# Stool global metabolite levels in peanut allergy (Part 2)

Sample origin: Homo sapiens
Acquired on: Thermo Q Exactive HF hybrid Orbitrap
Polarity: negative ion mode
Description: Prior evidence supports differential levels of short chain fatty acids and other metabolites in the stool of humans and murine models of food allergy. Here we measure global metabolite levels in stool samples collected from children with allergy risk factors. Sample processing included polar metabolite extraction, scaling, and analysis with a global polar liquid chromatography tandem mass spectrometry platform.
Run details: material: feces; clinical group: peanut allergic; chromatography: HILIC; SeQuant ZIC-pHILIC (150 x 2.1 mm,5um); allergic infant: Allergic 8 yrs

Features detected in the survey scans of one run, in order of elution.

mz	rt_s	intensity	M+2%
181.036	522	7.7e4	-
189.040	522	6.7e4	-
209.079	522	6.5e4	-
217.035	522	6.0e4	-
219.098	522	5.7e4	-
191.019	522	5.3e4	-
124.040	522	5.2e4	-
158.082	522	4.8e4	-
279.072	522	4.5e4	-
157.050	524	1.3e5	-
193.071	524	1.2e5	-
255.087	524	5.8e4	-
131.071	524	5.1e4	-
210.077	524	4.9e4	-
262.093	524	4.7e4	-
323.062	524	4.5e4	-
160.097	525	6.9e4	-
281.151	526	8.3e4	-
309.146	526	6.2e4	-
95.979	526	5.7e4	-
113.060	526	4.9e4	-
288.109	526	4.8e4	-
195.066	526	4.2e4	-
232.082	528	2.4e5	-
91.039	528	1.4e5	-
157.050	528	9.4e4	-
186.077	528	8.2e4	-
307.067	528	6.0e4	-
197.100	528	5.5e4	-
121.029	529	9.6e4	-
204.088	529	6.2e4	-
127.063	529	5.3e4	-
206.082	529	5.2e4	-
283.039	529	5.1e4	-
267.062	529	4.9e4	-
175.072	531	2.2e5	-
197.081	531	1.1e5	-
115.076	531	8.1e4	-
266.103	531	6.6e4	-
131.034	531	6.0e4	-
102.055	531	4.7e4	-
191.100	533	5.6e4	-
387.202	534	2.3e5	-
175.061	534	2.3e5	-
91.039	535	1.3e5	-
164.047	535	6.6e4	-
122.968	537	9.3e4	-
158.045	537	6.2e4	-
102.055	537	4.5e4	-
215.023	538	1.9e5	-
252.088	538	1.5e5	-
162.077	538	1.2e5	-
181.017	538	1.1e5	-
329.103	538	5.9e4	-
131.064	538	4.2e4	-
293.150	540	9.1e4	-
163.061	540	8.8e4	-
499.208	540	4.6e4	-
185.081	542	9.9e4	-
179.034	542	6.7e4	-
107.042	543	8.9e4	-
214.072	543	5.8e4	-
128.071	543	4.6e4	-
135.044	543	4.3e4	-
423.162	544	1.3e5	-
339.181	544	6.1e4	-
169.086	544	5.9e4	-
206.067	544	5.4e4	-
119.034	546	2.6e5	-
191.056	546	1.8e5	-
248.060	546	1.2e5	-
115.076	546	8.0e4	-
115.039	546	5.0e4	-
117.068	546	4.8e4	-
345.098	546	4.4e4	-
209.066	548	1.6e5	-
161.076	548	9.5e4	-
242.067	548	7.9e4	-
189.076	548	4.2e4	-
125.035	549	5.7e4	-
105.038	549	5.6e4	-
117.068	549	5.2e4	-
395.207	549	5.0e4	-
103.998	549	4.4e4	-
116.368	549	4.3e4	-
115.775	549	4.3e4	-
259.072	551	1.4e5	-
204.030	551	7.5e4	-
88.039	551	6.1e4	-
261.062	551	5.9e4	-
104.999	551	5.5e4	-
215.140	553	1.0e5	-
277.129	553	8.3e4	-
370.135	553	7.1e4	-
123.901	553	5.9e4	-
385.223	553	5.5e4	-
260.060	553	5.4e4	-
131.034	553	5.1e4	-
381.192	553	4.7e4	-
311.098	553	4.7e4	-
142.050	553	4.4e4	-
164.094	553	4.2e4	-
259.130	554	2.7e5	-
385.187	554	1.8e5	-
240.088	554	1.4e5	-
265.093	554	1.3e5	-
290.125	554	1.2e5	-
155.001	554	1.2e5	-
228.087	554	1.2e5	-
222.098	554	1.1e5	-
216.033	554	7.0e4	-
104.999	554	6.9e4	-
383.208	554	5.8e4	-
287.161	554	5.5e4	-
361.126	554	5.0e4	-
271.082	554	5.0e4	-
131.090	554	4.9e4	-
124.058	554	4.4e4	-
127.735	554	4.4e4	-
237.088	554	4.2e4	-
116.093	556	2.2e5	-
91.039	556	1.3e5	-
192.089	556	1.0e5	-
127.723	556	1.0e5	-
96.969	556	9.8e4	-
95.979	556	5.6e4	-
282.084	556	4.8e4	-
165.019	556	4.7e4	-
213.113	556	4.6e4	-
163.086	556	4.4e4	-
88.039	558	6.6e4	-
365.135	558	4.6e4	-
128.035	558	4.2e4	-
373.187	559	2.6e5	-
219.051	559	2.3e5	-
290.088	559	2.2e5	-
186.089	559	1.9e5	-
129.055	559	1.1e5	-
175.072	559	6.8e4	-
182.045	559	6.2e4	-
171.077	559	5.6e4	-
327.087	559	5.1e4	-
311.161	559	4.2e4	-
283.069	561	2.3e5	-
159.101	561	1.7e5	-
277.086	561	6.8e4	-
184.061	561	4.9e4	-
102.022	561	4.7e4	-
114.033	562	2.0e5	-
114.077	562	1.8e5	-
123.723	562	1.5e5	-
231.087	562	1.5e5	-
284.114	562	1.4e5	-
174.040	562	1.4e5	-
259.119	562	1.3e5	-
398.130	562	9.3e4	-
208.061	562	8.7e4	-
380.156	562	5.9e4	-
173.045	562	5.3e4	-
96.976	562	5.1e4	-
283.119	562	5.1e4	-
131.071	562	4.9e4	-
120.069	564	1.9e5	-
197.056	564	9.6e4	-
260.114	564	9.3e4	-
224.093	564	7.1e4	-
222.077	564	7.1e4	-
91.038	564	6.8e4	-
453.172	564	5.9e4	-
183.066	564	5.8e4	-
216.099	564	5.6e4	-
141.739	564	5.4e4	-
184.092	564	5.3e4	-
113.024	564	4.9e4	-
125.035	564	4.8e4	-
131.034	564	4.7e4	-
141.055	564	4.5e4	-
117.055	564	4.3e4	-
144.102	565	2.1e5	-
114.077	565	1.8e5	-
245.066	565	1.5e5	-
159.103	565	1.2e5	-
87.008	565	1.2e5	-
159.030	565	1.0e5	-
146.082	565	5.0e4	-
176.056	565	4.8e4	-
142.411	565	4.8e4	-
258.110	567	6.2e4	-
151.026	567	5.0e4	-
154.068	567	4.7e4	-
144.102	568	2.2e5	-
229.072	568	2.0e5	-
230.103	568	1.1e5	-
190.071	568	1.1e5	-
187.108	568	1.1e5	-
381.151	568	7.4e4	-
107.042	568	6.3e4	-
261.134	568	5.3e4	-
178.092	568	5.1e4	-
103.998	568	4.3e4	-
323.098	570	1.4e5	-
187.109	570	1.4e5	-
257.078	570	1.4e5	-
306.119	570	1.1e5	-
237.061	570	9.9e4	-
177.077	570	9.7e4	-
190.072	570	8.9e4	-
259.082	570	8.8e4	-
216.051	570	8.6e4	-
281.088	570	8.4e4	-
309.146	570	7.2e4	-
293.088	570	6.7e4	-
301.104	570	6.3e4	-
170.996	570	6.3e4	-
286.093	570	5.9e4	-
311.136	570	5.7e4	-
327.181	570	5.0e4	-
425.167	570	4.7e4	-
117.018	570	4.5e4	-
114.935	570	4.5e4	-
235.046	570	4.4e4	-
135.044	570	4.2e4	-
143.034	572	1.8e5	-
180.023	572	1.7e5	-
205.083	572	9.5e4	-
174.040	572	7.5e4	-
357.192	572	5.4e4	-
272.078	572	4.7e4	-
168.077	572	4.6e4	-
316.151	572	4.5e4	-
175.024	572	4.3e4	-
160.024	572	4.2e4	-
244.094	573	1.9e5	-
151.061	573	1.8e5	-
200.067	573	1.2e5	-
210.077	573	1.1e5	-
250.093	573	8.1e4	-
131.034	573	6.4e4	-
178.087	573	6.0e4	-
205.035	573	5.8e4	-
171.139	573	5.4e4	-
270.098	573	5.0e4	-
145.050	573	4.9e4	-
224.056	573	4.7e4	-
196.097	573	4.2e4	-
401.217	573	4.2e4	-
207.051	575	1.9e5	-
121.559	575	1.9e5	-
223.072	575	1.4e5	-
246.044	575	1.2e5	-
383.122	575	1.1e5	-
295.082	575	9.2e4	-
295.103	575	8.8e4	-
309.083	575	8.2e4	-
257.114	575	7.5e4	-
267.135	575	7.0e4	-
307.067	575	6.5e4	-
243.192	575	6.3e4	-
226.072	575	6.3e4	-
201.113	575	5.8e4	-
216.124	575	5.4e4	-
273.062	575	4.5e4	-
303.072	575	4.5e4	-
361.140	575	4.5e4	-
628.258	577	9.2e4	-
212.056	577	7.4e4	-
116.928	577	7.1e4	-
171.077	577	6.2e4	-
238.072	577	4.9e4	-
131.090	577	4.7e4	-
246.109	577	4.6e4	-
108.049	578	1.3e5	-
91.039	578	9.3e4	-
303.145	578	5.0e4	-
211.061	578	4.8e4	-
267.091	578	4.4e4	-
202.072	579	2.7e5	-
180.110	579	1.4e5	-
401.156	579	7.4e4	-
153.030	582	1.5e5	-
371.171	582	7.6e4	-
123.901	582	4.4e4	-
227.056	584	2.0e5	-
115.076	584	9.5e4	-
315.181	584	9.4e4	-
274.093	584	8.7e4	-
256.083	584	7.0e4	-
185.081	584	5.7e4	-
123.051	584	4.8e4	-
325.166	584	4.6e4	-
101.024	585	1.1e5	-
398.130	585	8.7e4	-
243.098	585	7.1e4	-
213.088	585	5.4e4	-
142.050	585	4.4e4	-
151.076	585	4.2e4	-
213.077	587	9.6e4	-
157.087	587	9.1e4	-
359.171	590	1.5e5	-
101.023	590	1.3e5	-
95.979	590	6.7e4	-
333.069	590	5.8e4	-
290.070	591	9.3e4	-
196.061	591	8.9e4	-
239.056	591	8.6e4	-
100.040	591	7.4e4	-
119.051	591	7.2e4	-
185.045	591	4.8e4	-
96.976	591	4.4e4	-
339.074	593	1.3e5	-
165.079	594	2.2e5	-
276.109	594	1.9e5	-
412.146	594	1.4e5	-
157.086	594	1.3e5	-
331.088	594	1.3e5	-
179.082	594	1.2e5	-
157.050	594	7.7e4	-
147.029	594	6.2e4	-
357.104	594	6.2e4	-
261.092	594	6.0e4	-
104.018	594	5.0e4	-
225.040	594	4.2e4	-
131.071	594	4.2e4	-
173.093	596	2.7e5	-
258.098	596	1.5e5	-
304.102	596	1.2e5	-
91.039	596	9.8e4	-
379.245	596	9.3e4	-
100.034	596	7.3e4	-
204.124	596	5.2e4	-
193.071	596	4.8e4	-
258.182	596	4.7e4	-
113.024	596	4.4e4	-
338.078	596	4.4e4	-
169.050	596	4.3e4	-
203.092	597	1.6e5	-
174.077	597	1.4e5	-
121.029	597	1.2e5	-
310.129	597	1.1e5	-
185.045	597	6.5e4	-
184.092	597	6.4e4	-
142.050	597	5.3e4	-
369.192	597	5.1e4	-
88.039	597	5.0e4	-
183.027	597	4.9e4	-
255.098	597	4.7e4	-
147.029	597	4.5e4	-
92.021	597	4.2e4	-
257.103	597	4.2e4	-
253.093	599	1.5e5	-
224.056	599	1.3e5	-
231.098	599	9.7e4	-
154.998	599	6.5e4	-
131.034	599	5.5e4	-
135.044	599	5.4e4	-
365.229	599	5.1e4	-
221.049	599	4.4e4	-
233.155	599	4.3e4	-
323.079	599	4.3e4	-
128.071	601	1.1e5	-
239.077	601	9.3e4	-
85.029	601	7.8e4	-
220.060	601	4.7e4	-
145.061	601	4.5e4	-
172.061	602	1.6e5	-
267.072	602	9.2e4	-
289.141	602	9.2e4	-
91.039	602	8.3e4	-
203.056	602	7.9e4	-
113.023	602	6.1e4	-
535.178	602	4.2e4	-
125.898	602	4.2e4	-
243.135	604	8.1e4	-
266.067	604	7.4e4	-
179.100	604	5.5e4	-
177.084	604	5.3e4	-
261.135	604	5.2e4	-
306.120	604	5.2e4	-
359.207	604	4.5e4	-
202.083	604	4.3e4	-
116.928	604	4.3e4	-
253.072	605	1.3e5	-
131.034	605	7.5e4	-
311.098	605	6.4e4	-
355.176	605	6.3e4	-
352.125	605	5.0e4	-
222.077	605	4.2e4	-
256.059	607	1.5e5	-
111.019	607	1.0e5	-
215.032	607	9.4e4	-
241.108	607	8.1e4	-
85.028	607	7.4e4	-
156.079	607	7.1e4	-
365.135	607	5.2e4	-
189.040	609	1.4e5	-
313.166	611	1.1e5	-
167.013	611	6.2e4	-
227.104	611	4.3e4	-
197.808	612	2.3e5	-
244.094	612	1.7e5	-
